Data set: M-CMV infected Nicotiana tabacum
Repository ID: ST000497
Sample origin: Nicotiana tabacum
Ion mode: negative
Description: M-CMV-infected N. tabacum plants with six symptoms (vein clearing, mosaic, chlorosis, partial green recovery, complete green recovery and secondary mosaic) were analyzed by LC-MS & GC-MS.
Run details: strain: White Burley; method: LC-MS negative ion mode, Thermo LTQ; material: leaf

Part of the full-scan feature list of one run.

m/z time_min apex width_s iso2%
450.2 2.74 5.2e3 2 9
389.2 2.74 3.3e3 2 -
236.9 2.74 2.5e3 3 -
517.1 2.74 2.1e3 2 -
367.2 2.74 1.9e3 2 -
471.2 2.74 1.4e3 4 -
194.1 2.74 8.8e2 7 -
615.2 2.74 8.3e2 4 -
386.4 2.74 7.9e2 6 -
259.1 2.75 1.5e3 3 -
350.3 2.75 1.0e3 2 -
351.2 2.75 9.9e2 2 -
371.1 2.76 1.9e3 2 -
189.1 2.76 1.6e3 17 -
242.2 2.76 1.1e3 10 -
372.3 2.76 9.4e2 5 -
291.2 2.77 2.8e3 2 -
435.2 2.77 1.3e3 2 -
347.3 2.77 1.2e3 2 -
449.1 2.78 7.0e3 3 -
224.3 2.78 2.4e3 5 -
670.3 2.78 1.2e3 2 -
494.4 2.78 1.2e3 2 -
303.1 2.78 1.0e3 3 -
502.1 2.78 8.9e2 3 -
728.4 2.78 7.1e2 3 -
549.2 2.79 2.5e3 2 23
441.2 2.79 1.0e3 2 -
510.5 2.80 9.8e2 4 -
462.3 2.80 7.7e2 2 -
370.2 2.81 8.8e2 3 -
515.0 2.82 2.7e3 2 -
293.1 2.82 2.6e3 2 -
417.1 2.82 2.2e3 3 -
329.1 2.82 2.1e3 3 -
698.1 2.82 1.2e3 2 -
415.2 2.83 6.6e3 2 -
323.2 2.83 1.9e3 2 -
86.2 2.83 1.9e3 25 -
453.3 2.83 2.0e3 3 -
